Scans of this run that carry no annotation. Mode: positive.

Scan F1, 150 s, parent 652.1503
peakList = {86.0548: 3, 129.9930: 4, 147.0143: 16, 169.0635: 15, 170.0668: 1, 185.0891: 9, 197.0480: 10, 198.0497: 1, 211.0580: 2, 213.0738: 10, 227.0117: 4, 244.0319: 100, 245.0343: 13, 310.0904: 11, 311.0933: 1, 381.1378: 4, 409.1216: 17, 410.1252: 4, 440.0791: 39, 441.0811: 8, 442.0833: 1, 652.1499: 20}

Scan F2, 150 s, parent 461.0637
peakList = {86.0548: 3, 101.0250: 2, 104.0025: 2, 112.0249: 1, 157.0315: 12, 183.0722: 2, 205.0179: 12, 215.0497: 1, 229.0628: 100, 230.0652: 9, 233.0038: 6, 360.0564: 2}

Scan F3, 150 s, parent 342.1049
peakList = {86.0546: 13, 98.0121: 2, 132.0453: 1, 181.0232: 1, 183.0735: 24, 184.0786: 3, 185.0891: 3, 211.0592: 20, 212.0586: 1, 213.0759: 1, 229.0626: 100, 230.0667: 10, 231.0773: 2, 245.0903: 2, 325.0221: 1, 342.1051: 31}

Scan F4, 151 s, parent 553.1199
peakList = {86.0547: 4, 87.0135: 2, 125.0162: 4, 167.0121: 7, 183.0741: 5, 184.0327: 5, 194.9979: 5, 211.0593: 8, 212.0176: 13, 229.0629: 33, 230.0658: 4, 239.0433: 6, 267.0283: 3, 308.0389: 2, 309.0240: 10, 325.0600: 18, 326.0480: 5, 343.0634: 9, 440.0790: 16, 441.0823: 3, 536.0997: 3, 553.1205: 100}

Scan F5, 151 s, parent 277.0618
peakList = {86.0547: 100, 87.0130: 13, 87.0580: 7, 97.0319: 3, 98.0150: 3, 125.0161: 8, 139.0273: 4, 153.0039: 4, 167.0126: 18, 177.9861: 7, 183.0746: 21, 184.0316: 5, 189.0367: 9, 194.9992: 12, 195.9788: 3, 211.0577: 14, 212.0176: 32, 213.0203: 5, 214.0188: 2, 220.0595: 2, 229.0621: 18, 239.0430: 3}

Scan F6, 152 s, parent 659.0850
peakList = {120.0277: 4, 141.0425: 3, 143.0573: 3, 169.0266: 3, 171.0418: 5, 217.0466: 19, 218.0502: 3, 245.0165: 100, 246.0193: 11, 268.0600: 9, 387.0882: 9, 388.0924: 2, 392.0306: 3, 415.0721: 16, 416.0745: 4, 489.0446: 67, 490.0476: 18, 491.0507: 3, 556.0582: 3, 560.0546: 5, 657.0673: 9, 659.0840: 29}

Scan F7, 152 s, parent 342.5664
peakList = {86.0549: 88, 87.0130: 5, 87.0597: 3, 102.0086: 7, 133.0033: 22, 183.0735: 11, 185.0904: 9, 197.0478: 4, 211.0587: 10, 213.0014: 52, 213.0735: 4, 214.0035: 5, 214.0638: 10, 215.0523: 44, 216.0546: 4, 229.0632: 49, 230.0215: 45, 230.0656: 4, 231.0233: 4, 243.0373: 100, 244.0404: 10, 340.0564: 5}

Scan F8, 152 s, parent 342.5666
peakList = {84.0025: 6, 86.0544: 100, 87.0117: 5, 87.0573: 6, 102.0067: 14, 133.0038: 16, 183.0744: 24, 185.0890: 11, 197.0503: 5, 211.0583: 15, 213.0015: 44, 213.0749: 12, 214.0023: 4, 214.0670: 8, 215.0530: 46, 216.0581: 6, 229.0653: 44, 230.0217: 47, 230.0649: 5, 243.0372: 87, 244.0403: 13, 340.0507: 9}

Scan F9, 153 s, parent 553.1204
peakList = {86.0542: 9, 87.0134: 4, 125.0164: 5, 167.0123: 7, 183.0753: 9, 184.0325: 6, 194.9970: 6, 211.0594: 11, 212.0180: 14, 213.0053: 4, 229.0627: 46, 230.0673: 5, 239.0422: 7, 244.0313: 8, 309.0238: 9, 325.0616: 18, 326.0420: 7, 343.0626: 7, 440.0786: 12, 441.0795: 5, 536.1069: 4, 553.1194: 100}

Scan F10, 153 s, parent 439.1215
peakList = {86.0546: 13, 98.0145: 8, 125.9999: 8, 155.0893: 1, 183.0740: 27, 184.0781: 3, 195.0325: 2, 211.0596: 58, 212.0628: 6, 229.0633: 54, 230.0667: 7, 308.0761: 2, 326.0806: 100, 327.0832: 14, 328.0845: 2, 439.1218: 35}

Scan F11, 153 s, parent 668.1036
peakList = {125.0164: 4, 156.0375: 3, 167.0124: 12, 184.0327: 11, 194.9970: 5, 201.0418: 12, 212.0176: 39, 213.0209: 4, 229.0286: 3, 229.0635: 64, 230.0662: 9, 239.0443: 4, 267.0284: 3, 309.0251: 10, 326.0434: 5, 343.0623: 3, 423.0595: 3, 440.0800: 100, 441.0826: 23, 442.0842: 3, 651.0851: 5, 668.1027: 12}

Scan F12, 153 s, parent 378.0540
peakList = {86.0548: 98, 115.0362: 14, 125.0169: 14, 131.0256: 8, 132.0456: 8, 156.9959: 18, 167.0131: 24, 174.9990: 23, 183.0721: 10, 184.0325: 20, 194.9964: 12, 201.0415: 9, 202.9843: 23, 212.0173: 92, 213.0221: 13, 229.0627: 100, 230.0670: 14, 239.0409: 6, 290.0274: 7, 309.0256: 14, 316.0249: 24, 325.0643: 8}

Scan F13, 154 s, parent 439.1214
peakList = {86.0546: 12, 98.0144: 8, 125.9999: 9, 155.0883: 2, 183.0744: 26, 184.0773: 2, 195.0329: 1, 211.0594: 59, 212.0627: 6, 229.0633: 53, 230.0653: 5, 308.0764: 2, 326.0802: 100, 327.0833: 15, 328.0858: 1, 439.1213: 35}

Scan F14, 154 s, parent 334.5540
peakList = {86.0549: 34, 87.9974: 5, 125.0159: 8, 132.0461: 4, 139.0269: 3, 141.0413: 9, 156.0366: 17, 167.0127: 13, 183.0375: 4, 183.0739: 7, 184.0317: 15, 194.9974: 8, 201.0422: 100, 202.0449: 8, 212.0177: 54, 213.0190: 7, 229.0281: 8, 229.0630: 49, 230.0652: 6, 264.0322: 3, 309.0258: 8, 326.0424: 7}

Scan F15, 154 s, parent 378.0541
peakList = {86.0541: 92, 87.0598: 14, 120.0267: 13, 156.9964: 19, 167.0129: 39, 175.0044: 25, 183.0762: 70, 184.0315: 15, 185.0427: 13, 194.9981: 19, 202.9837: 28, 211.0615: 26, 212.0173: 52, 212.9978: 13, 213.0215: 15, 215.0512: 15, 229.0614: 100, 230.0657: 13, 244.0353: 13, 263.0361: 40, 309.0226: 22, 376.0780: 13}

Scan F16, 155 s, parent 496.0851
peakList = {86.0550: 3, 127.0301: 1, 141.0063: 4, 155.0158: 2, 168.9921: 3, 183.0024: 5, 183.0747: 23, 184.0751: 2, 211.0588: 3, 215.0533: 5, 238.0229: 3, 266.0085: 37, 267.0115: 5, 328.0947: 7, 351.0659: 100, 352.0684: 17, 353.0677: 1, 379.0510: 25, 380.0541: 5, 450.0978: 3, 478.0793: 5, 496.0842: 4}

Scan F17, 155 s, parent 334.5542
peakList = {86.0553: 34, 87.9969: 6, 125.0163: 5, 139.0271: 3, 141.0415: 5, 149.9905: 4, 156.0360: 10, 167.0145: 12, 183.0352: 4, 183.0741: 4, 184.0298: 8, 194.9983: 6, 201.0417: 100, 202.0446: 6, 212.0165: 33, 213.0227: 6, 229.0220: 3, 229.0633: 33, 230.0632: 3, 239.0443: 7, 309.0258: 6, 326.0453: 5}

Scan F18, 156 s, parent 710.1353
peakList = {86.0547: 8, 127.0308: 5, 155.0164: 7, 169.0644: 9, 181.0228: 12, 197.0491: 6, 199.0284: 14, 209.0080: 11, 215.0531: 25, 216.0548: 4, 227.0138: 7, 272.0539: 13, 280.0573: 7, 308.0392: 4, 326.0470: 5, 385.0947: 8, 421.0821: 5, 439.0869: 8, 478.0829: 10, 496.0848: 9, 692.1307: 8, 710.1359: 100}

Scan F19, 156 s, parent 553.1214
peakList = {86.0546: 4, 126.0000: 1, 141.0428: 2, 155.0530: 4, 183.0398: 3, 200.0592: 9, 201.0633: 1, 228.0443: 7, 229.0634: 24, 230.0655: 3, 325.0607: 4, 326.0808: 100, 327.0844: 17, 328.0854: 2, 553.1209: 3}

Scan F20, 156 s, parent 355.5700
peakList = {86.0561: 32, 102.0062: 14, 116.0203: 16, 127.0348: 25, 155.0194: 16, 169.0632: 20, 180.0267: 18, 181.0234: 76, 194.0395: 43, 194.9993: 13, 195.0433: 14, 197.0478: 37, 199.0277: 31, 206.0509: 16, 209.0088: 28, 215.0534: 100, 222.9813: 30, 226.0205: 15, 272.0517: 22, 273.0530: 17, 280.0537: 34, 339.0636: 13}

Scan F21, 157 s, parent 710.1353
peakList = {86.0557: 18, 155.0172: 9, 169.0655: 11, 181.0239: 11, 197.0477: 10, 199.0279: 14, 209.0083: 14, 211.0594: 7, 215.0519: 19, 227.0123: 7, 229.0609: 7, 272.0532: 10, 326.0485: 7, 326.0814: 11, 385.1007: 9, 393.1008: 7, 439.0855: 15, 439.1213: 14, 478.0855: 12, 496.0843: 9, 692.1334: 10, 710.1359: 100}

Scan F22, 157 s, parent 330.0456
peakList = {84.0042: 37, 86.0541: 11, 102.0083: 50, 118.0343: 100, 120.0273: 57, 141.0418: 57, 152.0305: 19, 169.0277: 71, 183.0392: 20, 193.0352: 19, 199.0310: 15, 200.0351: 9, 215.0547: 11, 217.0477: 48, 227.0103: 20, 229.0299: 32, 245.0275: 25, 246.0315: 11, 263.0453: 10, 270.0567: 11, 298.0372: 49, 316.0432: 80}

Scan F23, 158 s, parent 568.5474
peakList = {86.0547: 22, 102.0089: 10, 127.0317: 21, 141.0422: 18, 155.0172: 31, 169.0269: 14, 183.0379: 8, 186.0482: 100, 187.0500: 8, 201.0426: 25, 214.0339: 29, 215.0547: 10, 230.0210: 11, 256.0278: 10, 284.0130: 50, 298.9825: 10, 312.0349: 14, 369.0709: 8, 397.0529: 18, 413.0624: 38, 427.9773: 8, 496.0860: 16}

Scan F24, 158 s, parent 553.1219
peakList = {86.0553: 5, 98.0145: 2, 126.0005: 1, 141.0415: 2, 155.0528: 3, 183.0400: 1, 183.0744: 2, 195.0354: 2, 200.0592: 8, 201.0422: 3, 213.0393: 1, 228.0421: 4, 229.0637: 31, 230.0678: 4, 244.0324: 1, 263.0380: 1, 325.0617: 5, 326.0807: 100, 327.0840: 16, 328.0841: 3, 360.0519: 2, 553.1228: 4}

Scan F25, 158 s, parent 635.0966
peakList = {86.0543: 9, 98.0150: 4, 181.0221: 4, 183.0746: 3, 195.0333: 3, 209.0060: 5, 217.0315: 38, 218.0360: 5, 229.0637: 8, 294.0694: 3, 296.0435: 6, 314.0483: 100, 315.0508: 14, 391.0800: 7, 419.0671: 8, 427.0934: 13, 428.0905: 3, 488.0962: 3, 520.0015: 3, 617.0861: 9, 618.0901: 5, 635.0992: 10}

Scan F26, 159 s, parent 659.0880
peakList = {120.0281: 9, 141.0415: 14, 169.0281: 14, 183.0385: 5, 199.0281: 11, 217.0462: 8, 227.0119: 11, 229.0285: 11, 229.0629: 5, 245.0174: 9, 298.0424: 4, 316.0425: 4, 326.0797: 4, 344.0488: 37, 345.0500: 7, 489.0447: 5, 491.0574: 8, 556.0562: 5, 595.0932: 7, 641.0787: 4, 657.0715: 24, 659.0871: 100}

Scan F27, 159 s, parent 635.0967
peakList = {86.0552: 18, 116.0216: 4, 120.0170: 5, 183.0174: 8, 183.0753: 8, 215.0546: 4, 217.0307: 50, 229.0092: 16, 229.0603: 7, 230.0253: 6, 244.0327: 4, 259.0167: 5, 314.0492: 100, 315.0504: 21, 316.0554: 5, 391.0790: 9, 419.0683: 12, 427.0921: 21, 440.1380: 4, 617.0945: 8, 633.0413: 17, 635.0993: 14}

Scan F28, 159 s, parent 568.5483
peakList = {86.0553: 26, 102.0082: 10, 127.0310: 17, 132.0466: 9, 141.0418: 16, 155.0170: 29, 169.0276: 11, 186.0481: 94, 187.0322: 14, 201.0436: 22, 214.0341: 44, 230.0221: 100, 284.0123: 35, 298.9861: 13, 312.0327: 18, 330.0389: 12, 397.0537: 15, 413.0620: 60, 414.0695: 8, 427.9806: 12, 496.0861: 17, 527.0109: 11}

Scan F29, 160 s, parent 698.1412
peakList = {115.0349: 6, 120.0283: 6, 183.0757: 10, 197.0479: 13, 198.0473: 8, 199.0298: 6, 214.0721: 6, 226.0298: 43, 229.0673: 9, 242.0638: 5, 243.0420: 10, 244.0313: 6, 244.0517: 5, 313.0374: 5, 339.0686: 5, 410.1136: 8, 438.1002: 7, 470.0966: 5, 567.0981: 11, 599.1088: 6, 695.0826: 9, 698.1393: 100}

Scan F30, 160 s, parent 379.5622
peakList = {84.0038: 21, 102.0088: 45, 118.0343: 100, 120.0281: 34, 143.0580: 60, 144.0637: 9, 169.0641: 13, 171.0423: 38, 174.0548: 9, 183.0376: 15, 194.0445: 12, 199.0259: 27, 217.0473: 92, 227.0122: 34, 229.0270: 21, 245.0320: 55, 247.0344: 11, 268.0605: 36, 316.0439: 13, 326.0445: 19, 344.0509: 63, 345.0551: 9}

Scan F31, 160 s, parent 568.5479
peakList = {86.0563: 49, 102.0053: 17, 127.0288: 41, 141.0417: 32, 155.0183: 39, 155.0536: 16, 183.0729: 19, 186.0489: 100, 187.0340: 32, 201.0457: 36, 211.0651: 15, 213.0750: 15, 214.0335: 33, 229.0641: 27, 230.0229: 84, 284.0164: 50, 298.9847: 15, 312.0384: 24, 397.0627: 16, 413.0613: 76, 427.9834: 17, 496.0859: 20}

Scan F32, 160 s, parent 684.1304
peakList = {86.0541: 26, 102.0078: 6, 169.0649: 6, 213.0017: 7, 215.0526: 35, 216.9947: 6, 221.0213: 7, 229.0283: 6, 229.0642: 13, 230.0224: 100, 231.0270: 8, 243.0397: 33, 245.0155: 5, 326.0864: 6, 329.0542: 7, 356.0788: 30, 357.0829: 6, 455.1105: 25, 456.1226: 8, 457.0524: 12, 570.0965: 6, 684.1326: 17}

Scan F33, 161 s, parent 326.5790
peakList = {86.0570: 29, 102.0089: 11, 110.0144: 11, 125.9955: 14, 129.9948: 13, 138.0011: 11, 147.0157: 22, 169.0626: 29, 177.9841: 12, 184.0218: 12, 185.0890: 56, 191.0677: 12, 194.0184: 20, 197.0496: 24, 212.0591: 11, 213.0772: 32, 217.0535: 12, 227.0165: 19, 229.0642: 32, 244.0336: 100, 245.0328: 14, 325.0399: 12}

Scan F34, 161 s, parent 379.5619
peakList = {86.0536: 18, 102.0077: 34, 115.0380: 10, 118.0342: 100, 120.0295: 51, 143.0566: 51, 169.0681: 11, 171.0449: 38, 183.0390: 11, 194.0474: 10, 199.0280: 33, 212.0172: 11, 217.0459: 65, 227.0104: 28, 229.0249: 36, 245.0325: 60, 246.0329: 28, 247.0361: 15, 268.0587: 71, 273.0543: 10, 326.0522: 14, 344.0511: 57}

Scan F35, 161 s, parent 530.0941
peakList = {86.0556: 2, 120.0277: 4, 121.0297: 1, 127.0320: 22, 155.0169: 23, 156.0201: 2, 186.0466: 2, 217.0471: 2, 229.0639: 100, 230.0666: 12, 231.0722: 2, 245.0307: 2, 256.0421: 2, 274.0471: 3, 284.0251: 4, 302.0326: 9, 371.0656: 1, 376.0782: 9, 377.0803: 2, 399.0491: 4, 512.0889: 2, 530.0935: 18}

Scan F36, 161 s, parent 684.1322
peakList = {86.0556: 19, 127.0321: 5, 134.0147: 6, 201.0455: 7, 213.0002: 9, 215.0526: 27, 216.0620: 6, 229.0642: 9, 230.0229: 100, 231.0227: 11, 243.0371: 30, 244.0385: 6, 244.9844: 6, 326.0454: 5, 328.0887: 5, 329.0538: 9, 356.0788: 25, 455.1102: 35, 456.1166: 7, 457.0739: 5, 568.1277: 5, 684.1228: 18}

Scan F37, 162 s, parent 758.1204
peakList = {86.0567: 7, 120.0264: 7, 143.0584: 9, 199.0275: 22, 212.0182: 8, 217.0476: 28, 227.0135: 32, 229.0273: 15, 229.0642: 20, 245.0326: 24, 268.0611: 13, 344.0490: 100, 345.0533: 19, 387.0904: 9, 415.0743: 20, 440.0832: 27, 527.0374: 8, 588.0800: 93, 589.0782: 33, 641.0891: 8, 755.1138: 7, 758.1193: 96}

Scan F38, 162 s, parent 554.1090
peakList = {84.0044: 3, 86.0564: 5, 87.0576: 3, 116.0194: 4, 120.0313: 3, 129.9933: 3, 132.0442: 3, 169.0623: 3, 183.0713: 6, 194.9930: 3, 200.0644: 3, 201.0434: 5, 211.0591: 4, 229.0639: 41, 230.0649: 5, 325.0612: 5, 326.0811: 100, 327.0858: 19, 440.0812: 4, 551.0209: 3, 552.0683: 4, 552.1274: 3}

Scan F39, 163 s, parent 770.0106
peakList = {86.0559: 85, 116.0189: 99, 117.0213: 16, 121.0211: 15, 134.0140: 100, 138.0349: 18, 151.0241: 12, 169.9949: 11, 189.0071: 11, 211.0615: 22, 215.0621: 10, 221.0407: 10, 229.0609: 24, 230.0209: 33, 247.0595: 84, 248.0592: 15, 271.0432: 11, 275.0406: 22, 326.0768: 28, 387.0149: 12, 630.0007: 18, 639.9787: 16}

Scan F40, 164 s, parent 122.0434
peakList = {79.0166: 12, 105.0231: 100, 106.0243: 5, 115.9520: 1, 122.0431: 35}

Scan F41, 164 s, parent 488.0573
peakList = {86.0566: 32, 87.9995: 11, 110.0228: 14, 116.0192: 100, 126.0381: 13, 129.9967: 13, 132.0472: 14, 134.0152: 39, 152.9997: 12, 166.0211: 12, 170.9304: 15, 183.0758: 23, 200.0076: 12, 215.0457: 17, 221.9810: 13, 229.0709: 19, 233.0113: 22, 247.0552: 30, 302.0074: 17, 366.0227: 12, 485.1025: 20, 485.9129: 13}

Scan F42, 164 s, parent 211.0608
peakList = {86.0531: 9, 98.0175: 4, 114.0426: 4, 123.0398: 3, 128.9880: 4, 138.0648: 7, 147.0509: 5, 152.9904: 3, 154.0054: 4, 155.0911: 12, 166.0479: 6, 171.0417: 4, 183.0740: 8, 211.0605: 100}

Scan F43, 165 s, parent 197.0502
peakList = {84.0460: 5, 97.0547: 5, 98.0144: 16, 120.0074: 6, 123.0302: 9, 130.9485: 5, 136.0416: 5, 154.0062: 11, 155.0105: 6, 156.0770: 5, 168.0366: 9, 168.9961: 6, 183.0374: 8, 197.0488: 100}

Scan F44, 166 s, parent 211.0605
peakList = {86.0567: 3, 98.0148: 9, 137.0148: 4, 152.9918: 5, 154.0096: 5, 164.0415: 3, 183.0760: 13, 184.0719: 4, 186.9412: 4, 188.9322: 4, 194.0395: 3, 211.0606: 100}

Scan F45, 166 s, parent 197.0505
peakList = {100.0295: 6, 141.0800: 14, 153.0796: 5, 169.0589: 11, 181.0468: 8, 189.9868: 4, 197.0499: 100}

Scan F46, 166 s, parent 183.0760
peakList = {83.0424: 2, 85.0221: 9, 89.8984: 2, 92.9953: 2, 106.8952: 2, 107.9001: 2, 109.0166: 3, 114.0407: 2, 115.0082: 2, 125.9785: 2, 148.9155: 2, 156.0345: 3, 156.0742: 100, 157.0774: 12, 158.9830: 2, 159.9008: 6, 161.0006: 3, 161.0322: 7, 165.0330: 2, 177.9106: 2, 179.0400: 2, 183.0769: 39}

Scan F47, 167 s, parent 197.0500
peakList = {80.9995: 6, 85.0226: 5, 98.0179: 8, 100.0344: 5, 115.0050: 4, 124.0567: 10, 141.0814: 5, 145.9715: 4, 154.0085: 12, 154.8779: 5, 161.0325: 4, 169.0675: 10, 173.9133: 6, 176.9415: 5, 180.0355: 5, 181.0231: 8, 182.9128: 5, 197.0481: 100}

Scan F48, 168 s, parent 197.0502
peakList = {101.0315: 8, 112.9703: 10, 120.9163: 12, 124.0614: 13, 129.9699: 8, 131.0036: 11, 141.0827: 11, 154.0116: 32, 155.9539: 8, 156.8930: 8, 168.0108: 6, 169.0639: 19, 172.8828: 9, 174.9071: 6, 197.0514: 100}

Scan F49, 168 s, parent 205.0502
peakList = {120.9279: 7, 145.9994: 5, 163.0436: 10, 165.0260: 4, 178.0488: 48, 179.0445: 6, 187.9957: 8, 205.0505: 100}

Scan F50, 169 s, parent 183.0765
peakList = {81.0299: 9, 84.0125: 12, 86.0641: 10, 90.9067: 8, 92.9933: 14, 102.8969: 8, 113.9148: 19, 137.0191: 9, 143.0325: 8, 147.9887: 12, 148.9152: 15, 155.0574: 12, 156.0728: 100, 158.9897: 9, 159.9074: 13, 161.0203: 8, 161.0374: 18, 164.0004: 9, 174.9347: 10, 177.9035: 16, 179.0324: 19, 183.0773: 87}

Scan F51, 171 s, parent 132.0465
peakList = {80.9527: 9, 86.0559: 100, 90.9053: 8, 104.9382: 7, 132.0498: 29}

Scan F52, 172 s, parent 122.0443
peakList = {79.0146: 4, 90.9050: 1, 91.0141: 2, 103.0095: 7, 105.0229: 100, 106.0269: 10, 122.0438: 21}

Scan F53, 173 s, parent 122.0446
peakList = {77.0012: 2, 79.0186: 2, 80.0201: 3, 87.9787: 2, 102.9454: 2, 105.0227: 100, 106.0271: 12, 122.0449: 29}

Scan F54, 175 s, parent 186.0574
peakList = {85.0073: 10, 92.9987: 16, 94.0274: 9, 115.9532: 11, 126.8979: 16, 127.0463: 21, 128.0409: 17, 129.0349: 7, 130.9461: 9, 139.9444: 10, 143.9411: 8, 143.9773: 13, 145.0461: 9, 150.0438: 11, 161.0065: 9, 163.0495: 100, 168.0382: 8, 168.9208: 12, 172.9523: 12, 181.0523: 23, 182.0540: 10, 184.0121: 14}

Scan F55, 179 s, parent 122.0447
peakList = {76.9980: 4, 79.0177: 4, 80.0190: 2, 103.0080: 2, 104.9905: 2, 105.0234: 100, 106.0284: 14, 122.0443: 17}

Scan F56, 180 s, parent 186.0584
peakList = {75.9909: 13, 78.9829: 32, 83.0464: 19, 84.9185: 23, 94.9739: 15, 127.0393: 30, 128.9922: 15, 129.0903: 13, 140.0487: 30, 145.0474: 49, 157.0669: 16, 157.1112: 21, 161.0039: 17, 163.0507: 100, 164.0594: 21, 165.0529: 12, 167.0540: 12, 174.0237: 13, 175.9810: 16, 181.0506: 39, 184.0146: 14, 186.0623: 14}

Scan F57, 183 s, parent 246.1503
peakList = {82.0254: 4, 86.0584: 5, 88.0342: 6, 104.9905: 4, 106.0385: 5, 120.0273: 17, 125.0521: 3, 151.9792: 3, 154.0055: 3, 154.0206: 3, 162.0288: 4, 166.9371: 1, 185.9366: 2, 212.0936: 1, 213.9581: 3, 218.0251: 4, 219.0116: 2, 223.0448: 3, 242.8519: 3, 246.1510: 100}

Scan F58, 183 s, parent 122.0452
peakList = {79.0171: 8, 95.0066: 2, 98.9351: 2, 103.0071: 6, 105.0242: 100, 105.9812: 2, 106.0284: 13, 120.0202: 2, 122.0461: 23}

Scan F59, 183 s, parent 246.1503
peakList = {104.9810: 12, 120.0263: 20, 121.0147: 9, 124.9458: 5, 141.0801: 7, 143.9257: 6, 154.0123: 12, 155.9361: 7, 157.9638: 11, 166.9669: 9, 171.0356: 6, 174.9628: 11, 181.0277: 11, 185.9062: 6, 192.9329: 9, 197.9646: 6, 200.9322: 8, 208.9573: 6, 227.9519: 6, 228.1439: 9, 243.0084: 6, 246.1497: 100}

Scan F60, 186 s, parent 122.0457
peakList = {77.0031: 2, 79.0179: 5, 87.9821: 4, 95.0082: 5, 96.9536: 2, 103.0104: 9, 105.0246: 100, 106.0286: 10, 122.0457: 14}

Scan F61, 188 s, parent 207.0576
peakList = {84.9198: 19, 95.0440: 11, 102.9282: 14, 118.0089: 9, 125.9343: 12, 147.1542: 14, 166.9199: 7, 207.0573: 100}

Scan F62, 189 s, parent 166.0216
peakList = {84.9196: 14, 91.0131: 10, 102.9248: 4, 103.0132: 6, 120.0305: 100, 121.0356: 12, 130.9935: 8, 139.0603: 7, 148.9324: 5, 149.0065: 3, 150.0045: 4, 155.9136: 4, 166.0213: 22}

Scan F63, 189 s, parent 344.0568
peakList = {84.0053: 32, 86.0548: 12, 116.0227: 60, 118.0380: 100, 161.9712: 15, 166.9593: 10, 181.0273: 35, 185.0566: 11, 195.0137: 11, 201.0477: 33, 209.0166: 18, 211.0611: 12, 215.0539: 40, 223.0006: 11, 229.0332: 58, 245.0269: 10, 254.7918: 13, 255.9224: 16, 302.9755: 16, 309.8287: 17, 326.0515: 17, 344.0566: 13}

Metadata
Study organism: Homo sapiens
Mass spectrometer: maXis
Method: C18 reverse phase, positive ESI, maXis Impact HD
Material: culture supernatant
Extract: SPE, 100% methanol elution
Strain: Enterococcus faecalis R712
Medium: tryptic soy broth
Setting: aerobic
Title: HMP cultures full set
Accession: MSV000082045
